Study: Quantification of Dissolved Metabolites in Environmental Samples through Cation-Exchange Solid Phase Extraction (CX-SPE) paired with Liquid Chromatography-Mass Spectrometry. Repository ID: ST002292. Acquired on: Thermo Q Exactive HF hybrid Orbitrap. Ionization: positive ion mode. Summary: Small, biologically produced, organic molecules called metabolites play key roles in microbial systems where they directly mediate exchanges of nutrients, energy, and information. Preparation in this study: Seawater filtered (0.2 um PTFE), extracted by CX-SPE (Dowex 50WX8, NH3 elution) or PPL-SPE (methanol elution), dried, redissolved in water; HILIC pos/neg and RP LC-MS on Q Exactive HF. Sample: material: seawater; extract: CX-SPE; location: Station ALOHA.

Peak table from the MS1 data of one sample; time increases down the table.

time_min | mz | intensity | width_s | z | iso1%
2.85 | 407.050 | 2.6e4 | 17 | - | -
2.85 | 144.928 | 2.3e4 | 43 | - | -
2.85 | 173.071 | 2.3e4 | 27 | - | -
2.85 | 126.055 | 1.9e4 | 7 | - | -
2.85 | 135.102 | 1.8e4 | 7 | - | -
2.86 | 140.071 | 6.6e4 | 28 | - | -
2.86 | 372.961 | 4.7e4 | 12 | - | -
2.86 | 399.972 | 4.6e4 | 23 | - | -
2.86 | 416.021 | 3.9e4 | 35 | - | -
2.86 | 209.154 | 3.5e4 | 84 | - | -
2.86 | 339.264 | 3.1e4 | 83 | - | -
2.86 | 464.993 | 3.0e4 | 12 | - | -
2.86 | 384.978 | 2.9e4 | 25 | - | -
2.86 | 536.166 | 2.8e4 | 38 | - | -
2.86 | 211.108 | 2.5e4 | 9 | - | -
2.86 | 86.097 | 2.2e4 | 10 | - | -
2.86 | 173.092 | 2.2e4 | 11 | - | -
2.86 | 131.082 | 2.1e4 | 22 | - | -
2.86 | 103.956 | 2.1e4 | 13 | - | -
2.86 | 237.911 | 1.8e4 | 5 | - | -
2.86 | 78.956 | 1.8e4 | 9 | - | -
2.88 | 164.007 | 1.3e5 | 20 | - | -
2.88 | 370.963 | 1.2e5 | 12 | - | -
2.88 | 397.974 | 1.0e5 | 25 | - | -
2.88 | 458.025 | 1.0e5 | 17 | - | -
2.88 | 233.915 | 9.7e4 | 9 | - | -
2.88 | 355.935 | 9.3e4 | 11 | - | -
2.88 | 250.941 | 7.4e4 | 9 | - | -
2.88 | 189.020 | 3.7e4 | 21 | - | -
2.88 | 443.032 | 3.4e4 | 9 | - | -
2.88 | 181.034 | 3.4e4 | 25 | - | -
2.88 | 150.055 | 3.3e4 | 11 | - | -
2.88 | 149.117 | 3.2e4 | 58 | - | -
2.88 | 500.922 | 3.0e4 | 6 | - | -
2.88 | 240.123 | 2.5e4 | 17 | - | -
2.88 | 183.102 | 2.4e4 | 31 | - | -
2.88 | 299.160 | 2.0e4 | 17 | - | -
2.88 | 143.154 | 1.9e4 | 11 | - | -
2.90 | 235.913 | 8.2e4 | 9 | - | -
2.90 | 149.014 | 6.5e4 | 12 | - | -
2.90 | 252.940 | 6.2e4 | 9 | - | -
2.91 | 168.066 | 3.0e4 | 183 | - | -
2.91 | 502.920 | 2.2e4 | 6 | - | -
2.91 | 418.019 | 1.8e4 | 9 | - | -
2.91 | 370.186 | 1.8e4 | 8 | - | -
2.91 | 385.197 | 1.8e4 | 6 | - | -
2.93 | 185.945 | 8.2e4 | 9 | - | -
2.93 | 179.035 | 6.4e4 | 20 | - | -
2.93 | 586.138 | 4.6e4 | 11 | - | -
2.93 | 398.994 | 3.5e4 | 18 | - | -
2.93 | 176.034 | 2.9e4 | 6 | - | -
2.93 | 406.056 | 2.5e4 | 9 | - | -
2.93 | 167.118 | 2.1e4 | 11 | - | -
2.93 | 210.185 | 2.0e4 | 6 | - | -
2.94 | 180.989 | 5.1e4 | 7 | - | -
2.94 | 226.971 | 2.7e4 | 7 | - | -
2.94 | 399.347 | 2.4e4 | 18 | - | -
2.94 | 89.060 | 2.3e4 | 6 | - | -
2.96 | 341.104 | 8.2e4 | 161 | - | -
2.96 | 397.032 | 8.0e4 | 9 | - | -
2.96 | 608.120 | 5.0e4 | 9 | - | -
2.96 | 210.149 | 3.6e4 | 61 | - | -
2.96 | 357.968 | 2.7e4 | 12 | - | -
2.96 | 160.006 | 2.4e4 | 10 | - | -
2.96 | 88.022 | 2.3e4 | 55 | - | -
2.97 | 228.160 | 4.8e4 | 31 | - | -
2.97 | 198.185 | 2.9e4 | 36 | - | -
2.97 | 182.118 | 2.6e4 | 11 | - | -
2.97 | 314.180 | 2.6e4 | 45 | - | -
2.97 | 114.067 | 2.2e4 | 25 | - | -
2.99 | 151.033 | 2.1e4 | 15 | - | -
3.00 | 98.985 | 4.1e4 | 284 | - | -
3.00 | 345.181 | 3.1e4 | 71 | - | -
3.00 | 145.097 | 2.5e4 | 16 | - | -
3.00 | 234.185 | 2.0e4 | 8 | - | -
3.00 | 439.211 | 1.9e4 | 8 | - | -
3.02 | 69.045 | 1.5e5 | 14 | - | -
3.02 | 254.160 | 3.7e4 | 26 | - | -
3.02 | 95.050 | 2.4e4 | 23 | - | -
3.02 | 344.228 | 2.2e4 | 8 | - | -
3.04 | 238.108 | 1.9e4 | 12 | - | -
3.05 | 105.045 | 1.1e5 | 12 | - | -
3.05 | 209.102 | 4.1e4 | 22 | - | -
3.05 | 193.002 | 3.9e4 | 171 | - | -
3.05 | 226.122 | 2.4e4 | 13 | - | -
3.05 | 161.096 | 1.9e4 | 19 | - | -
3.05 | 167.154 | 1.8e4 | 9 | - | -
3.07 | 442.275 | 5.9e4 | 349 | - | -
3.07 | 115.095 | 2.0e4 | 6 | - | -
3.08 | 280.170 | 2.9e4 | 6 | - | -
3.08 | 143.118 | 2.7e4 | 52 | - | -
3.08 | 152.107 | 2.0e4 | 18 | - | -
3.08 | 550.709 | 2.0e4 | 6 | - | -
3.10 | 339.621 | 7.8e4 | 48 | - | -
3.10 | 225.123 | 2.9e4 | 84 | - | -
3.10 | 113.060 | 2.8e4 | 88 | - | -
3.10 | 208.170 | 2.4e4 | 22 | - | -
3.10 | 209.129 | 2.3e4 | 61 | - | -
3.10 | 209.013 | 2.3e4 | 13 | - | -
3.10 | 366.211 | 2.1e4 | 14 | - | -
3.10 | 358.234 | 1.9e4 | 24 | - | -
3.11 | 80.948 | 4.6e4 | 153 | - | -
3.11 | 275.278 | 3.4e4 | 127 | - | -
3.11 | 200.128 | 2.5e4 | 31 | - | -
3.11 | 240.123 | 2.4e4 | 22 | - | -
3.11 | 524.216 | 2.3e4 | 9 | - | -
3.11 | 227.372 | 2.3e4 | 23 | - | -
3.11 | 211.108 | 2.3e4 | 10 | - | -
3.11 | 227.183 | 2.3e4 | 13 | - | -
3.11 | 261.160 | 2.1e4 | 15 | - | -
3.11 | 392.192 | 2.0e4 | 6 | - | -
3.11 | 461.140 | 2.0e4 | 7 | - | -
3.13 | 167.093 | 3.0e4 | 152 | - | -
3.13 | 394.190 | 2.8e4 | 26 | - | -
3.13 | 467.147 | 2.3e4 | 13 | - | -
3.13 | 388.254 | 2.3e4 | 7 | - | -
3.13 | 238.097 | 2.2e4 | 5 | - | -
3.13 | 139.098 | 2.2e4 | 15 | - | -
3.13 | 410.184 | 2.1e4 | 19 | - | -
3.13 | 86.097 | 2.0e4 | 34 | - | -
3.13 | 108.056 | 1.7e4 | 7 | - | -
3.15 | 120.056 | 4.4e4 | 34 | - | -
3.15 | 190.098 | 3.1e4 | 36 | - | -
3.15 | 137.071 | 2.9e4 | 177 | - | -
3.15 | 316.176 | 2.5e4 | 95 | - | -
3.15 | 505.121 | 2.1e4 | 5 | - | -
3.15 | 151.033 | 2.0e4 | 9 | - | -
3.16 | 131.075 | 5.8e4 | 14 | - | -
3.16 | 216.066 | 3.3e4 | 13 | - | -
3.16 | 294.134 | 2.6e4 | 48 | - | -
3.16 | 474.145 | 2.5e4 | 27 | - | -
3.16 | 302.223 | 2.5e4 | 28 | - | -
3.16 | 288.207 | 2.1e4 | 21 | - | -
3.18 | 175.039 | 9.9e4 | 12 | - | -
3.18 | 148.097 | 3.5e4 | 23 | - | -
3.18 | 100.087 | 2.4e4 | 23 | - | -
3.18 | 111.081 | 2.0e4 | 4 | - | -
3.18 | 105.074 | 1.8e4 | 8 | - | -
3.18 | 406.204 | 1.7e4 | 7 | - | -
3.19 | 255.207 | 2.1e4 | 9 | - | -
3.19 | 220.169 | 1.9e4 | 7 | - | -
3.19 | 175.098 | 1.8e4 | 7 | - | -
3.19 | 89.080 | 1.7e4 | 8 | - | -
3.21 | 411.090 | 2.5e4 | 48 | - | -
3.21 | 152.107 | 2.2e4 | 16 | - | -
3.21 | 78.956 | 2.0e4 | 12 | - | -
3.21 | 232.062 | 1.9e4 | 7 | - | -
3.22 | 93.045 | 9.5e4 | 55 | - | -
3.22 | 281.186 | 2.6e4 | 69 | - | -
3.22 | 283.166 | 2.2e4 | 10 | - | -
3.22 | 275.104 | 2.2e4 | 26 | - | -
3.22 | 299.160 | 1.9e4 | 8 | - | -
3.22 | 209.092 | 1.8e4 | 8 | - | -
3.24 | 210.185 | 1.7e4 | 11 | - | -
3.27 | 240.179 | 9.3e4 | 30 | - | -
3.27 | 156.066 | 5.4e4 | 23 | - | -
3.27 | 122.043 | 3.5e4 | 39 | - | -
3.27 | 180.113 | 1.8e4 | 11 | - | -
3.29 | 140.054 | 2.6e4 | 39 | - | -
3.29 | 337.184 | 2.2e4 | 8 | - | -
3.29 | 280.170 | 2.1e4 | 16 | - | -
3.29 | 493.327 | 2.0e4 | 7 | - | -
3.29 | 61.062 | 1.9e4 | 12 | - | -
3.29 | 194.997 | 1.9e4 | 8 | - | -
3.29 | 244.118 | 1.7e4 | 13 | - | -
3.30 | 224.100 | 2.4e4 | 30 | - | -
3.30 | 182.118 | 2.3e4 | 70 | - | -
3.32 | 124.076 | 1.2e5 | 41 | - | -
3.32 | 371.229 | 2.4e4 | 32 | - | -
3.32 | 214.180 | 2.3e4 | 10 | - | -
3.32 | 445.667 | 2.1e4 | 16 | - | -
3.32 | 273.147 | 1.9e4 | 8 | - | -
3.32 | 244.264 | 1.9e4 | 7 | - | -
3.33 | 366.211 | 2.4e4 | 9 | - | -
3.33 | 144.927 | 2.4e4 | 11 | - | -
3.35 | 218.211 | 2.3e4 | 8 | - | -
3.35 | 267.134 | 2.1e4 | 12 | - | -
3.35 | 245.079 | 1.9e4 | 8 | - | -
3.35 | 124.112 | 1.9e4 | 10 | - | -
3.35 | 234.185 | 1.9e4 | 7 | - | -
3.35 | 164.136 | 1.7e4 | 5 | - | -
3.36 | 269.035 | 8.5e4 | 208 | - | -
3.36 | 163.087 | 2.3e4 | 64 | - | -
3.36 | 105.034 | 2.2e4 | 16 | - | -
3.36 | 484.058 | 2.2e4 | 15 | - | -
3.36 | 300.202 | 1.9e4 | 17 | - | -
3.38 | 127.050 | 2.4e4 | 35 | - | -
3.38 | 196.133 | 1.7e4 | 5 | - | -
3.40 | 105.045 | 1.2e5 | 12 | - | -
3.40 | 398.125 | 3.2e4 | 90 | - | -
3.40 | 173.071 | 2.1e4 | 7 | - | -
3.40 | 253.128 | 2.0e4 | 9 | - | -
3.40 | 286.202 | 1.9e4 | 31 | - | -
3.41 | 157.170 | 5.8e4 | 97 | - | -
3.41 | 178.986 | 2.8e4 | 34 | - | -
3.41 | 399.347 | 2.3e4 | 10 | - | -
3.41 | 398.265 | 2.0e4 | 42 | - | -
3.41 | 141.114 | 2.0e4 | 17 | - | -
3.41 | 214.144 | 2.0e4 | 14 | - | -
3.43 | 126.086 | 3.6e4 | 78 | - | -
3.43 | 184.097 | 2.4e4 | 28 | - | -
3.43 | 179.064 | 2.4e4 | 21 | - | -
3.43 | 467.147 | 2.2e4 | 12 | - | -
3.43 | 114.067 | 2.1e4 | 5 | - | -
3.44 | 211.108 | 2.8e4 | 139 | - | -
3.44 | 212.164 | 2.4e4 | 15 | - | -
3.44 | 220.170 | 2.1e4 | 8 | - | -
3.44 | 308.197 | 2.0e4 | 12 | - | -
3.44 | 151.116 | 1.9e4 | 12 | - | -
3.44 | 255.207 | 1.7e4 | 8 | - | -
3.44 | 364.212 | 1.7e4 | 6 | - | -
3.46 | 167.154 | 2.2e4 | 21 | - | -
3.46 | 108.056 | 2.0e4 | 10 | - | -
3.46 | 94.053 | 2.0e4 | 17 | - | -
3.46 | 156.138 | 1.7e4 | 10 | - | -
3.47 | 126.077 | 3.1e4 | 30 | - | -
3.47 | 536.165 | 2.7e4 | 43 | - | -
3.47 | 259.166 | 2.5e4 | 40 | - | -
3.47 | 112.062 | 2.3e4 | 20 | - | -
3.47 | 302.223 | 2.2e4 | 7 | - | -
3.47 | 227.175 | 2.0e4 | 20 | - | -
3.47 | 370.186 | 1.8e4 | 10 | - | -
3.47 | 461.273 | 1.7e4 | 8 | - | -
3.49 | 105.045 | 1.3e5 | 11 | - | -
3.49 | 318.123 | 6.7e4 | 12 | - | -
3.49 | 91.042 | 2.4e4 | 26 | - | -
3.49 | 383.134 | 2.2e4 | 22 | - | -
3.49 | 185.129 | 1.9e4 | 7 | - | -
3.49 | 385.197 | 1.8e4 | 6 | - | -
3.50 | 226.122 | 3.3e4 | 33 | - | -
3.50 | 457.068 | 2.4e4 | 8 | - | -
3.50 | 134.097 | 2.1e4 | 13 | - | -
3.50 | 78.956 | 2.0e4 | 18 | - | -
3.52 | 182.970 | 3.8e4 | 9 | - | -
3.52 | 245.981 | 3.0e4 | 10 | - | -
3.52 | 411.260 | 2.9e4 | 195 | - | -
3.54 | 207.018 | 5.8e4 | 326 | - | -
3.54 | 355.102 | 2.9e4 | 74 | - | -
3.54 | 512.504 | 2.6e4 | 45 | - | -
3.54 | 403.234 | 2.6e4 | 53 | - | -
3.54 | 340.123 | 2.4e4 | 12 | - | -
3.54 | 175.098 | 2.2e4 | 8 | - | -
3.54 | 137.082 | 2.2e4 | 14 | - | -
3.54 | 206.118 | 2.1e4 | 15 | - | -
3.54 | 277.155 | 2.1e4 | 52 | - | -
3.54 | 410.184 | 2.0e4 | 6 | - | -
3.55 | 95.050 | 2.0e4 | 11 | - | -
3.55 | 230.085 | 1.9e4 | 13 | - | -
3.55 | 132.056 | 1.8e4 | 25 | - | -
3.57 | 144.081 | 1.8e4 | 15 | - | -
3.57 | 181.034 | 1.8e4 | 6 | - | -
3.58 | 130.006 | 2.9e4 | 11 | - | -
3.58 | 382.201 | 2.3e4 | 8 | - | -
3.58 | 217.107 | 2.3e4 | 35 | - | -
3.58 | 151.033 | 2.2e4 | 6 | - | -
3.58 | 258.169 | 1.9e4 | 15 | - | -
3.60 | 207.124 | 2.7e4 | 69 | - | -
3.60 | 244.118 | 2.4e4 | 33 | - | -
3.60 | 101.108 | 2.2e4 | 16 | - | -
3.60 | 114.067 | 2.2e4 | 18 | - | -
3.60 | 422.202 | 1.9e4 | 12 | - | -
3.60 | 302.139 | 1.9e4 | 8 | - | -
3.61 | 216.095 | 2.5e4 | 27 | - | -
3.61 | 147.055 | 2.4e4 | 30 | - | -
3.63 | 474.144 | 2.8e4 | 7 | - | -
3.63 | 227.362 | 2.2e4 | 10 | - | -
3.65 | 240.123 | 2.5e4 | 22 | - | -
3.65 | 234.185 | 1.7e4 | 9 | - | -
3.66 | 97.085 | 3.1e4 | 19 | - | -
3.68 | 170.100 | 1.5e5 | 21 | - | -
3.68 | 479.119 | 6.0e4 | 20 | - | -
3.68 | 461.139 | 2.6e4 | 29 | - | -
3.68 | 102.067 | 2.5e4 | 69 | - | -
3.68 | 140.046 | 2.4e4 | 7 | - | -
3.68 | 85.040 | 2.1e4 | 9 | - | -
3.69 | 115.051 | 2.6e4 | 24 | - | -
3.69 | 144.928 | 2.4e4 | 15 | - | -
3.69 | 467.147 | 2.1e4 | 12 | - | -
3.69 | 220.170 | 1.9e4 | 9 | - | -
3.71 | 431.385 | 4.6e4 | 135 | - | -
3.71 | 210.058 | 3.2e4 | 76 | - | -
3.71 | 407.050 | 2.6e4 | 58 | - | -
3.71 | 195.077 | 2.1e4 | 14 | - | -
3.71 | 358.234 | 2.1e4 | 29 | - | -
3.71 | 101.079 | 2.0e4 | 9 | - | -
3.71 | 416.021 | 1.9e4 | 6 | - | -
3.71 | 113.084 | 1.9e4 | 6 | - | -
3.72 | 184.097 | 2.3e4 | 38 | - | -
3.72 | 540.535 | 2.3e4 | 111 | - | -
3.72 | 180.109 | 2.2e4 | 10 | - | -
3.72 | 175.098 | 2.1e4 | 28 | - | -
3.72 | 100.087 | 1.9e4 | 25 | - | -
3.74 | 154.080 | 1.1e5 | 13 | - | -
3.74 | 126.055 | 5.8e4 | 16 | - | -
3.74 | 173.100 | 4.0e4 | 7 | - | -
3.74 | 280.170 | 2.4e4 | 9 | - | -
3.74 | 178.086 | 2.0e4 | 14 | - | -
3.76 | 172.091 | 1.4e5 | 11 | - | -
3.76 | 197.983 | 7.7e4 | 5 | - | -
3.76 | 227.357 | 2.3e4 | 13 | - | -
3.76 | 224.128 | 2.2e4 | 35 | - | -
3.76 | 202.108 | 2.1e4 | 15 | - | -
3.76 | 109.102 | 1.8e4 | 7 | - | -
3.76 | 95.050 | 1.7e4 | 7 | - | -
3.77 | 174.033 | 2.6e4 | 10 | - | -
3.77 | 150.055 | 2.3e4 | 12 | - | -
3.77 | 183.102 | 2.0e4 | 7 | - | -
3.77 | 180.113 | 1.8e4 | 5 | - | -
3.79 | 344.228 | 2.6e4 | 18 | - | -
3.79 | 111.081 | 2.3e4 | 13 | - | -
3.79 | 243.134 | 2.1e4 | 22 | - | -
3.79 | 67.030 | 1.9e4 | 14 | - | -
3.79 | 149.060 | 1.9e4 | 9 | - | -
3.80 | 346.118 | 1.2e5 | 6 | - | -
3.80 | 273.976 | 1.1e5 | 6 | - | -
3.80 | 315.002 | 8.5e4 | 5 | - | -
3.80 | 485.064 | 8.3e4 | 6 | - | -
3.80 | 696.151 | 4.5e4 | 6 | - | -
3.80 | 381.239 | 3.0e4 | 70 | - | -
3.80 | 288.207 | 2.7e4 | 43 | - | -
3.80 | 188.128 | 2.4e4 | 8 | - | -
3.80 | 139.075 | 2.1e4 | 26 | - | -
3.82 | 392.192 | 1.9e4 | 8 | - | -
3.83 | 224.092 | 2.9e4 | 129 | - | -
3.83 | 238.108 | 2.3e4 | 11 | - | -
3.85 | 111.044 | 4.2e4 | 22 | - | -
3.85 | 209.102 | 2.7e4 | 14 | - | -
3.85 | 327.158 | 2.6e4 | 14 | - | -
3.85 | 391.190 | 2.5e4 | 76 | - | -
3.85 | 247.166 | 2.1e4 | 4 | - | -
3.85 | 283.165 | 1.8e4 | 12 | - | -
3.86 | 136.039 | 5.3e4 | 5 | - | -
3.86 | 366.051 | 5.2e4 | 18 | - | -
3.86 | 154.050 | 4.3e4 | 11 | - | -
3.86 | 126.078 | 2.8e4 | 11 | - | -
3.86 | 108.081 | 2.1e4 | 15 | - | -
3.86 | 151.033 | 2.0e4 | 16 | - | -
3.86 | 78.956 | 2.0e4 | 10 | - | -
3.86 | 484.058 | 1.9e4 | 7 | - | -
3.88 | 314.180 | 1.9e4 | 8 | - | -
3.90 | 133.064 | 5.2e4 | 291 | - | -
3.90 | 411.109 | 3.8e4 | 18 | - | -
3.90 | 109.102 | 2.4e4 | 95 | - | -
3.90 | 115.095 | 2.3e4 | 7 | - | -
3.90 | 163.087 | 2.2e4 | 9 | - | -
3.90 | 217.107 | 2.1e4 | 23 | - | -
3.90 | 235.108 | 1.8e4 | 11 | - | -
3.91 | 230.248 | 8.8e4 | 21 | - | -
3.91 | 237.123 | 3.0e4 | 57 | - | -
3.91 | 227.175 | 2.3e4 | 13 | - | -
3.91 | 173.071 | 2.1e4 | 30 | - | -
3.91 | 280.121 | 2.0e4 | 6 | - | -
3.91 | 278.212 | 1.9e4 | 14 | - | -
3.91 | 168.102 | 1.8e4 | 8 | - | -
3.91 | 170.097 | 1.7e4 | 9 | - | -
3.93 | 251.991 | 4.3e4 | 155 | - | -
3.93 | 102.055 | 4.0e4 | 20 | - | -
3.93 | 294.033 | 3.6e4 | 24 | - | -
3.93 | 84.045 | 3.4e4 | 30 | - | -
3.93 | 297.160 | 3.4e4 | 95 | - | -
3.93 | 97.065 | 3.4e4 | 180 | - | -
3.93 | 82.066 | 3.3e4 | 13 | - | -
3.93 | 203.150 | 3.1e4 | 18 | - | -
3.93 | 206.118 | 2.8e4 | 40 | - | -
3.93 | 244.264 | 2.8e4 | 34 | - | -
3.93 | 200.128 | 2.5e4 | 18 | - | -
3.93 | 224.100 | 2.4e4 | 32 | - | -
3.93 | 406.203 | 2.1e4 | 8 | - | -
3.93 | 105.034 | 2.0e4 | 10 | - | -
3.93 | 301.203 | 1.8e4 | 7 | - | -
3.94 | 145.097 | 9.1e4 | 22 | - | -
3.94 | 128.071 | 8.2e4 | 25 | - | -
3.94 | 424.104 | 8.1e4 | 17 | - | -
3.94 | 312.276 | 4.7e4 | 169 | - | -
3.94 | 246.134 | 4.1e4 | 36 | - | -
3.94 | 211.297 | 3.1e4 | 72 | - | -
3.94 | 212.898 | 3.0e4 | 34 | - | -
3.94 | 127.050 | 2.9e4 | 30 | - | -
3.94 | 399.347 | 2.6e4 | 10 | - | -
3.94 | 445.667 | 2.4e4 | 7 | - | -
3.94 | 366.211 | 2.2e4 | 43 | - | -
3.94 | 254.160 | 2.1e4 | 13 | - | -
3.94 | 184.133 | 2.1e4 | 16 | - | -
3.94 | 385.197 | 2.0e4 | 7 | - | -
3.96 | 99.068 | 8.0e4 | 17 | - | -
3.96 | 315.301 | 4.1e4 | 34 | - | -
3.96 | 252.138 | 2.4e4 | 8 | - | -
3.96 | 178.986 | 2.3e4 | 8 | - | -
3.96 | 212.164 | 2.3e4 | 11 | - | -
3.99 | 101.079 | 1.8e4 | 8 | - | -
4.00 | 299.160 | 2.7e4 | 146 | - | -
4.00 | 242.285 | 1.8e4 | 10 | - | -
4.02 | 258.170 | 5.7e4 | 11 | - | -
4.02 | 164.038 | 2.8e4 | 17 | - | -
4.02 | 371.229 | 2.5e4 | 20 | - | -
4.02 | 302.223 | 2.4e4 | 62 | - | -
4.02 | 493.327 | 2.4e4 | 23 | - | -
4.02 | 138.033 | 2.1e4 | 6 | - | -
4.02 | 202.108 | 2.1e4 | 17 | - | -
4.02 | 300.202 | 2.1e4 | 7 | - | -
